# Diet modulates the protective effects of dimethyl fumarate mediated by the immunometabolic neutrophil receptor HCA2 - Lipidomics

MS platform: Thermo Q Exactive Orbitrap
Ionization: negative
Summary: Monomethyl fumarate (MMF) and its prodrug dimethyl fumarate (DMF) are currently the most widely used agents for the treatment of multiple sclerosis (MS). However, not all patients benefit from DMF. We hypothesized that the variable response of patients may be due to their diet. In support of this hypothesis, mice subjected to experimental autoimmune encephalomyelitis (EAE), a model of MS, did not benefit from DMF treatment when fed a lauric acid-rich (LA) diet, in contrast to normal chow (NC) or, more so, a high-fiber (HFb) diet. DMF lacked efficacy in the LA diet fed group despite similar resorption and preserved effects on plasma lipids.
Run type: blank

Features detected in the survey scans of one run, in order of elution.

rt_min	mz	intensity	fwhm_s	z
26.27	556.817	1.6e4	11	-
26.30	1105.813	2.1e4	25	-
26.30	957.871	1.7e4	18	-
26.32	888.599	2.8e4	13	-
26.32	976.849	2.6e4	11	-
26.32	604.919	2.6e4	121	-
26.32	632.925	2.2e4	22	-
26.32	672.861	1.9e4	23	-
26.32	1474.303	1.7e4	15	-
26.32	963.024	1.7e4	25	-
26.34	957.817	2.8e4	9	-
26.34	1095.818	2.7e4	63	-
26.34	990.783	2.6e4	92	-
26.34	700.913	2.3e4	23	-
26.34	1107.804	2.2e4	8	-
26.34	1328.732	2.2e4	19	-
26.34	697.401	2.2e4	12	-
26.34	1445.271	2.2e4	9	-
26.34	869.849	2.0e4	5	-
26.34	834.557	1.8e4	17	-
26.34	740.378	1.8e4	11	-
26.34	589.881	1.7e4	16	-
26.34	984.743	1.6e4	12	-
26.34	768.900	1.5e4	5	-
26.36	808.839	2.2e4	18	-
26.36	1238.131	1.7e4	9	-
26.36	788.815	1.6e4	17	-
26.36	351.135	1.5e4	12	-
26.39	1667.964	2.5e4	30	-
26.41	1192.758	2.4e4	22	-
26.41	718.832	1.9e4	16	-
26.41	780.492	1.7e4	15	-
26.43	923.823	2.8e4	20	-
26.43	297.153	2.5e4	66	-
26.43	527.872	2.1e4	20	-
26.43	821.500	1.9e4	14	-
26.43	797.851	1.9e4	10	-
26.45	695.403	2.8e4	136	-
26.45	1128.898	2.8e4	214	-
26.45	987.069	2.5e4	54	-
26.45	1112.741	2.3e4	55	-
26.45	786.820	2.1e4	20	-
26.45	606.900	1.8e4	11	-
26.45	1099.869	1.8e4	7	-
26.47	1126.758	2.4e4	20	-
26.47	1123.774	2.3e4	11	-
26.47	1041.807	2.3e4	19	-
26.47	1501.333	2.2e4	49	-
26.47	1296.802	2.2e4	10	-
26.47	1058.769	2.2e4	12	-
26.47	1486.749	2.1e4	22	-
26.47	657.867	2.1e4	13	-
26.47	818.554	2.0e4	28	-
26.47	1137.789	2.0e4	31	-
26.47	915.800	1.9e4	11	-
26.47	1529.364	1.8e4	15	-
26.47	806.526	1.8e4	27	-
26.47	1239.133	1.5e4	15	-
26.50	1217.777	2.3e4	11	1
26.50	924.789	2.2e4	43	-
26.50	784.573	1.8e4	27	-
26.50	944.662	1.5e4	12	-
26.52	1039.819	2.4e4	15	-
26.52	892.812	1.9e4	38	-
26.54	702.878	2.0e4	27	-
26.54	1269.776	2.0e4	30	-
26.57	699.481	1.7e4	14	-
26.57	1168.789	1.6e4	7	-
26.59	1297.085	2.1e4	15	-
26.59	1109.898	2.0e4	30	-
26.61	966.739	2.5e4	78	-
26.61	1150.799	2.4e4	63	-
26.61	1223.026	2.4e4	98	-
26.61	672.447	2.1e4	26	-
26.61	906.069	2.0e4	22	-
26.61	723.435	2.0e4	31	-
26.61	751.466	2.0e4	10	-
26.61	1215.801	2.0e4	15	-
26.61	756.505	2.0e4	27	-
26.61	575.864	1.9e4	11	-
26.61	984.741	1.9e4	16	-
26.61	537.769	1.9e4	16	-
26.61	910.678	1.7e4	34	-
26.61	963.024	1.5e4	14	-
26.64	1323.115	2.5e4	69	1
26.64	1279.088	2.4e4	34	-
26.66	854.808	2.4e4	29	-
26.66	715.118	2.3e4	26	-
26.66	1138.784	2.3e4	18	-
26.66	1409.213	2.3e4	8	-
26.66	838.081	2.1e4	43	-
26.66	556.816	1.8e4	12	-
26.66	646.941	1.8e4	9	-
26.68	935.845	2.8e4	9	-
26.68	1059.799	2.5e4	12	-
26.68	503.882	2.5e4	79	-
26.68	1286.773	2.4e4	34	-
26.68	916.631	2.0e4	10	-
26.68	1363.180	1.8e4	5	-
26.68	1238.130	1.7e4	16	-
26.68	956.711	1.7e4	15	-
26.71	1071.824	2.8e4	13	-
26.71	674.887	2.8e4	182	-
26.71	933.825	2.3e4	8	-
26.71	855.617	1.7e4	11	-
26.73	918.891	1.8e4	16	-
26.75	770.093	2.0e4	9	-
26.75	672.907	1.9e4	47	-
26.75	937.837	1.7e4	8	-
26.77	1296.804	2.3e4	11	-
26.79	634.890	2.5e4	106	-
26.79	604.873	2.1e4	44	-
26.79	740.894	2.1e4	36	-
26.79	869.851	2.1e4	18	-
26.79	720.828	1.6e4	11	-
26.81	993.806	2.3e4	16	-
26.81	1285.761	2.3e4	13	-
26.81	1202.786	2.2e4	22	-
26.81	1084.813	2.1e4	7	-
26.81	326.188	2.1e4	49	-
26.81	1554.740	1.7e4	12	-
26.84	1379.179	2.5e4	11	-
26.84	1044.836	2.3e4	18	-
26.84	821.500	2.1e4	71	-
26.84	783.105	2.1e4	49	-
26.84	1206.771	2.1e4	27	-
26.84	729.864	2.0e4	17	-
26.84	691.452	1.7e4	18	-
26.86	453.927	2.5e4	467	-
26.86	1147.817	2.3e4	17	-
26.86	1269.771	2.2e4	11	-
26.86	1436.245	1.8e4	11	-
26.86	571.870	1.6e4	14	-
26.88	1032.813	2.2e4	34	-
26.88	915.800	2.2e4	18	-
26.88	1163.805	2.0e4	14	-
26.88	1213.992	1.8e4	11	-
26.91	1052.829	2.8e4	43	-
26.91	1182.724	2.5e4	45	-
26.91	827.586	2.4e4	78	-
26.91	889.830	2.3e4	39	-
26.91	992.777	2.2e4	15	-
26.91	1055.788	2.0e4	22	-
26.91	983.787	1.8e4	18	-
26.91	1530.367	1.7e4	7	-
26.93	1123.774	2.3e4	29	-
26.93	780.492	2.0e4	8	-
26.95	1166.991	2.5e4	37	-
26.95	685.866	2.4e4	56	-
26.95	692.875	2.3e4	36	-
26.95	311.202	2.1e4	68	-
26.95	483.797	2.1e4	18	-
26.95	903.844	2.0e4	23	-
26.95	1325.116	2.0e4	16	-
26.95	265.148	1.8e4	24	-
26.95	589.880	1.5e4	10	-
26.97	1060.762	2.5e4	53	-
26.97	854.808	2.3e4	15	-
26.97	519.150	2.1e4	27	-
26.97	1351.148	2.0e4	30	-
26.97	788.814	1.9e4	15	-
26.97	827.049	1.8e4	19	-
27.00	1408.735	2.4e4	72	-
27.00	1274.759	2.4e4	14	-
27.00	1502.335	2.0e4	6	-
27.00	801.862	1.9e4	15	-
27.02	566.130	1.7e4	8	-
27.02	869.086	1.5e4	8	-
27.05	818.554	2.7e4	40	-
27.05	1352.149	2.2e4	23	-
27.05	873.621	1.8e4	16	-
27.05	1185.962	1.8e4	15	-
27.05	662.419	1.7e4	14	-
27.07	1354.761	2.7e4	15	-
27.07	1003.786	2.6e4	23	-
27.07	1296.805	2.5e4	41	-
27.07	869.849	2.4e4	10	-
27.07	718.832	2.2e4	15	-
27.07	379.157	2.2e4	31	-
27.07	1407.212	2.1e4	14	-
27.07	808.839	1.9e4	20	-
27.07	1267.165	1.8e4	14	-
27.09	1147.818	2.6e4	26	-
27.09	896.838	2.5e4	36	-
27.09	1446.270	2.1e4	20	-
27.09	657.867	1.6e4	30	-
27.09	770.865	1.6e4	5	-
27.11	1328.732	2.0e4	6	-
27.11	1084.813	2.0e4	9	-
27.11	715.118	1.8e4	9	-
27.13	1201.789	2.7e4	75	-
27.13	1003.833	2.6e4	23	-
27.16	767.869	2.8e4	34	-
27.16	1059.799	2.5e4	18	-
27.16	1100.799	2.3e4	25	-
27.16	1408.212	2.2e4	27	-
27.16	378.154	1.8e4	12	-
27.16	702.877	1.8e4	8	-
27.16	756.835	1.6e4	9	-
27.16	1251.056	1.6e4	9	-
